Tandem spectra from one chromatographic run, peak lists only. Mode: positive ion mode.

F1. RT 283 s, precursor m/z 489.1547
mz,intensity
449.1309,103
448.1277,748
393.0681,112
392.0652,999
391.0573,30
374.0549,58
350.0547,42
345.0156,102
336.0031,219
334.9947,36
293.9924,21
280.0496,20
278.9817,37
180.1014,22

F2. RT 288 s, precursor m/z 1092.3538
mz,intensity
449.1307,123
448.1277,997
393.0680,107
392.0652,999
390.0703,20
374.0548,45
350.0548,26
345.0157,71
336.0029,173
334.9951,23
278.9816,20

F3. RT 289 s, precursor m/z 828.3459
mz,intensity
613.2308,37
595.2214,57
475.1640,62
449.1309,150
448.1279,999
435.1409,70
434.1377,485
416.1267,75
393.0682,120
392.0654,951
345.0157,43
336.0031,121
308.1061,45
294.0904,46
292.0750,37
290.0955,47
276.0799,51
274.0643,51

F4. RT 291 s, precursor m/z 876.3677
mz,intensity
679.2621,27
636.2091,21
449.1307,126
448.1277,999
393.0680,96
392.0652,891
374.0549,35
345.0157,48
336.0030,112

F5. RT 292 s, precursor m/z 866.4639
mz,intensity
452.2346,160
451.2303,999
450.1341,46
449.1316,59
448.1280,73
439.2277,92
438.2239,586
437.2101,22
415.2099,42
404.2038,29
394.1977,60
394.0710,42
393.0681,55
392.0652,77
210.0370,60

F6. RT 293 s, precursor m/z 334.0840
mz,intensity
334.0838,296
317.1371,52
315.2712,92
311.0680,230
294.0602,87
293.9926,48
293.0575,999
289.0549,45
288.0522,626
271.0442,42
270.0417,590
252.0304,63
251.2559,47
179.1062,50
176.9841,44
161.0957,52
158.9736,75
60.0445,77

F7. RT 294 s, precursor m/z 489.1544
mz,intensity
449.1307,111
448.1275,749
393.0679,115
392.0650,999
391.0574,26
374.0548,59
350.0546,41
345.0155,94
336.0029,204
334.9950,34
278.9816,36

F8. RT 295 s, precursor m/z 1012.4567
mz,intensity
694.3249,118
654.3027,198
653.2986,887
636.2916,249
635.2883,999
607.2941,138
605.2781,208
526.2253,108
458.1616,659
448.1279,463
438.1842,289
426.1845,158
413.0757,149
408.1738,114
402.0984,115
392.0654,569
389.0903,345
388.0829,421

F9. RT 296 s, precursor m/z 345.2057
mz,intensity
327.1947,999
309.1838,452
287.1637,395
223.9999,224
205.1584,216
201.1634,400
187.1478,674
159.1165,542
147.1165,821
145.1009,808
141.0544,472
123.0438,622
121.1010,276
119.0853,222
109.1010,234
107.0853,267
105.0697,270
95.0489,419

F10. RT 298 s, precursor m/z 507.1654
mz,intensity
489.1511,24
449.1309,108
448.1281,862
393.0680,102
392.0655,999
391.0570,27
374.0554,49
350.0548,25
345.0159,83
336.0031,183
334.9955,25
278.9820,24
203.1067,21
165.1274,25
149.0230,23
95.0853,26
81.0698,27

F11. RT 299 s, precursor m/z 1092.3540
mz,intensity
449.1304,103
448.1274,999
393.0678,91
392.0650,981
390.0699,20
374.0548,45
350.0545,25
345.0154,70
336.0028,164
334.9941,23
278.9816,21

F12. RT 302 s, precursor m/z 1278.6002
mz,intensity
863.3604,46
667.2604,67
666.2574,447
623.2349,66
622.2309,363
604.2210,191
576.2261,137
561.2103,60
534.1891,53
469.1530,150
449.1323,87
448.1279,999
425.1269,68
394.0436,48
393.0679,67
392.0651,859
336.0029,77
332.0805,39

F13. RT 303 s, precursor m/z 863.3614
mz,intensity
667.2614,40
666.2578,178
623.2347,46
622.2311,191
604.2213,161
576.2260,112
534.1896,40
469.1532,136
449.1320,135
448.1280,999
425.1267,62
394.0424,46
393.0678,99
392.0652,894
374.0550,39
345.0157,42
336.0029,112
332.0804,44

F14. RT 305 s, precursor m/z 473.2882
mz,intensity
473.2917,999
455.2797,537
437.2679,379
433.1666,309
432.1177,379
376.0552,306
283.1688,346
189.0907,651
127.0752,414
111.0802,322
107.0853,405
97.0647,307
95.0853,396
93.0697,376
81.0698,312
71.0491,486
69.0699,302
59.0605,659

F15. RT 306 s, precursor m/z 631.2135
mz,intensity
449.1316,62
448.1280,442
435.1150,111
434.1123,999
433.1167,54
416.1269,45
393.0695,53
392.0655,538
379.0532,65
378.0498,806
374.0547,28
360.0394,30
345.0161,79
336.0405,26
336.0038,109
334.9951,33

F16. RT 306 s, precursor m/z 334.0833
mz,intensity
334.0808,619
315.0648,51
311.0682,214
305.0779,34
304.0723,41
294.0609,91
293.9926,69
293.0576,999
292.9890,43
291.0646,36
289.0550,56
288.0522,627
273.0541,53
271.0447,41
270.0418,601
252.0302,65
176.9841,44
158.9735,83

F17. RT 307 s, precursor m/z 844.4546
mz,intensity
450.1306,96
449.1309,59
448.1279,197
439.2272,174
438.2239,944
432.1207,35
430.2271,128
429.2236,999
428.2108,41
427.2077,36
395.2011,24
394.1978,122
393.0682,41
392.0655,202
336.0030,29
290.1809,30
289.1767,347
210.0372,27

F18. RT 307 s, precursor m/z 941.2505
mz,intensity
449.1313,154
448.1280,999
438.2239,84
393.0683,115
392.0655,874
374.0547,38
350.0556,20
345.0159,52
336.0032,127

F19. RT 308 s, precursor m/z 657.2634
mz,intensity
657.2618,210
640.2515,79
639.2474,310
598.2403,142
597.2373,545
579.2280,81
457.1906,74
449.1305,124
448.1283,798
432.0971,189
409.0797,98
393.0706,97
392.0673,853
391.0703,999
363.0747,166
336.0052,130
335.0080,365
307.0131,609

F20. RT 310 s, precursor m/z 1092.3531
mz,intensity
449.1305,125
448.1274,999
419.0886,21
393.0678,99
392.0650,975
390.0696,20
374.0547,46
350.0544,28
345.0155,70
336.0028,167
334.9941,24
278.9815,20

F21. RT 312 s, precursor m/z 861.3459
mz,intensity
665.2447,109
664.2424,584
620.2159,154
602.2061,151
575.2140,185
574.2108,999
563.1945,43
559.1884,66
546.2181,44
531.1942,59
449.1309,98
448.1278,823
413.0780,142
401.0539,44
393.0684,83
392.0653,809
336.0031,110
308.1762,43

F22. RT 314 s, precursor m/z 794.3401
mz,intensity
580.2294,202
579.2261,937
449.1305,67
448.1279,383
446.1317,29
439.1791,33
432.0964,139
409.0806,97
393.0680,48
392.0677,473
391.0701,999
390.0709,35
363.0748,126
336.0052,70
335.0076,266
308.0158,35
307.0128,423
109.1010,31

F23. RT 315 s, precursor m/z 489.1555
mz,intensity
470.2774,50
449.1306,109
448.1276,790
393.0680,107
392.0651,999
391.0573,23
374.0548,59
350.0546,40
345.0155,97
336.0030,205
334.9947,30
280.0495,20
278.9817,34

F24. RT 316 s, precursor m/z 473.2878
mz,intensity
473.2859,999
455.2787,738
437.2683,495
347.2208,513
277.1411,456
247.1321,650
245.1165,643
189.0907,786
165.1270,501
161.0956,503
129.0908,409
111.0802,686
95.0853,346
85.0646,519
83.0853,780
81.0696,370
71.0854,497
71.0491,999

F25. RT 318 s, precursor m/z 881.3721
mz,intensity
684.2675,195
640.2418,93
623.2344,173
622.2313,846
607.2094,66
593.1924,112
578.2411,105
577.2341,102
549.2072,103
535.1876,81
521.2254,63
449.1311,105
448.1279,783
393.0681,112
392.0654,999
336.0029,133
326.0549,73
314.1868,63

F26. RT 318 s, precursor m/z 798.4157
mz,intensity
449.1312,20
448.1283,24
439.2271,139
438.2238,999
395.2014,21
394.1976,158
392.0659,28
384.1851,75
383.1817,146
243.1348,32

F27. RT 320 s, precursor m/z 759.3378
mz,intensity
759.3379,647
742.3138,178
554.1578,50
552.1432,46
448.1278,50
440.1732,242
435.1678,68
433.1294,97
418.1610,133
417.1574,999
400.1508,43
399.1463,310
353.1430,52
300.1265,70
295.1209,116
277.1105,380
275.0718,88
259.0997,147

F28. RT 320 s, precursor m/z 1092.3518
mz,intensity
449.1304,112
448.1274,999
393.0678,93
392.0650,991
390.0695,22
374.0547,47
350.0544,27
345.0154,69
336.0028,171
334.9943,24
278.9814,23

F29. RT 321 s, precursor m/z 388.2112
mz,intensity
388.2135,990
370.2003,230
342.2055,999
324.1946,363
298.1793,379
247.1666,494
199.1478,730
180.0651,416
173.1321,567
163.1479,173
159.1165,183
152.0703,439
144.0652,335
138.0547,231
126.0547,199
119.0853,157
100.0391,156
81.0698,151

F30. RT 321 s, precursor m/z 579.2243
mz,intensity
579.2261,358
439.1798,36
433.0998,34
432.0965,231
409.0806,83
392.0748,153
391.0701,999
381.0855,34
363.0753,173
362.0675,41
335.0077,427
334.0732,65
334.0355,37
308.0158,51
307.0129,793
270.0419,33
188.1556,35
109.1010,62

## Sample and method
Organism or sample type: Alternaria
Mass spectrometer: Q Exactive
Preparation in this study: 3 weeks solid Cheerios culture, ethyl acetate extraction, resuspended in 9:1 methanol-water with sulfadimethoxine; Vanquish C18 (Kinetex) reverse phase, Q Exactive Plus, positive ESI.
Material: fungal culture extract
Method: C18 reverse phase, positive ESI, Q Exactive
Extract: ethyl acetate
Time: 3 weeks
Project: Chemical and Genetic Fungal Diversity
Keywords: LCMS, ALTERNARIA
